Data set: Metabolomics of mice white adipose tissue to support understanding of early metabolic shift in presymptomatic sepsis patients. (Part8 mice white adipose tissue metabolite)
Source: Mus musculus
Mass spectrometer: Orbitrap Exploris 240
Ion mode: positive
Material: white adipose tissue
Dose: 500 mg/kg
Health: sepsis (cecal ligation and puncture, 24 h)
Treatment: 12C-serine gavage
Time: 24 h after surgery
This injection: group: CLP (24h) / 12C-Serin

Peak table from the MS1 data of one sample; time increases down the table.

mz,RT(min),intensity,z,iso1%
215.126,9.82,6.5e4,-,-
209.190,9.83,1.8e5,-,-
316.285,9.83,1.0e5,-,-
135.117,9.83,9.5e4,-,-
97.101,9.83,7.4e4,-,-
190.988,9.83,6.9e4,-,-
199.126,9.83,5.8e4,-,-
267.157,9.83,5.0e4,-,-
350.327,9.84,6.1e4,-,-
609.881,9.84,5.9e4,-,-
535.400,9.85,1.5e5,2,49
631.393,9.85,8.4e4,-,-
103.050,9.85,6.9e4,-,-
446.801,9.85,6.9e4,-,-
287.269,9.85,6.6e4,-,-
87.077,9.86,2.6e5,-,-
383.141,9.86,2.4e5,-,-
299.221,9.86,1.3e5,-,-
339.214,9.86,1.0e5,-,-
557.348,9.86,9.9e4,-,-
240.232,9.86,9.8e4,-,-
193.122,9.86,6.9e4,-,-
315.134,9.86,6.7e4,-,-
242.248,9.86,6.4e4,-,-
365.303,9.86,5.9e4,-,-
214.216,9.88,2.7e5,-,-
189.112,9.88,1.1e5,-,-
572.433,9.88,8.2e4,-,-
139.075,9.88,7.7e4,-,-
125.032,9.88,7.2e4,-,-
331.889,9.88,6.9e4,-,-
632.277,9.88,6.2e4,-,-
239.200,9.88,5.8e4,-,-
301.238,9.89,1.4e5,-,-
257.247,9.89,8.3e4,-,-
67.054,9.89,6.7e4,-,-
628.381,9.89,5.8e4,-,-
241.180,9.89,5.1e4,-,-
361.222,9.90,8.2e4,-,-
109.065,9.90,6.9e4,-,-
571.429,9.91,2.1e5,2,76
311.220,9.91,1.2e5,-,-
246.862,9.91,8.7e4,-,-
600.698,9.91,8.7e4,-,-
163.075,9.91,7.7e4,-,-
233.190,9.91,7.5e4,-,-
187.133,9.91,6.8e4,-,-
202.144,9.91,5.9e4,-,-
289.237,9.92,1.8e5,-,-
355.246,9.93,8.8e4,-,-
256.300,9.93,8.6e4,-,-
315.253,9.93,7.4e4,-,-
314.269,9.93,7.0e4,-,-
154.123,9.93,6.8e4,-,-
285.206,9.93,6.7e4,-,-
512.795,9.94,7.2e4,-,-
337.272,9.94,6.7e4,-,-
115.039,9.95,1.4e5,-,-
333.264,9.95,7.9e4,-,-
434.852,9.95,6.5e4,-,-
450.306,9.95,6.4e4,-,-
187.096,9.95,6.0e4,-,-
285.242,9.96,3.0e5,-,-
412.378,9.96,2.2e5,-,-
356.352,9.96,1.4e5,-,-
127.112,9.96,1.2e5,-,-
614.448,9.96,1.1e5,-,-
513.387,9.96,9.9e4,-,-
350.290,9.96,9.9e4,-,-
479.371,9.96,9.4e4,-,-
356.246,9.96,8.0e4,-,-
207.174,9.96,7.4e4,-,-
295.225,9.96,7.3e4,-,-
329.211,9.97,1.9e5,-,-
276.290,9.97,1.8e5,-,-
243.195,9.97,1.5e5,-,-
570.421,9.97,1.4e5,-,-
237.221,9.97,9.0e4,-,-
98.079,9.97,8.7e4,-,-
637.469,9.97,8.1e4,-,-
127.075,9.97,7.8e4,-,-
225.185,9.97,7.0e4,-,-
153.127,9.97,7.0e4,-,-
619.527,9.97,6.6e4,-,-
197.117,9.97,6.4e4,-,-
439.379,9.97,5.4e4,-,-
297.083,9.98,2.7e5,-,-
526.395,9.98,1.8e5,-,-
223.064,9.98,1.7e5,-,-
261.242,9.98,6.6e4,-,-
556.442,9.98,6.2e4,-,-
380.301,9.98,6.0e4,-,-
480.157,10.00,3.0e5,1,47
371.101,10.00,3.0e5,-,-
445.120,10.00,2.7e5,1,36
167.055,10.00,1.5e5,-,-
482.369,10.00,1.1e5,-,-
438.343,10.00,1.0e5,-,-
446.801,10.00,7.6e4,-,-
513.322,10.01,1.1e5,-,-
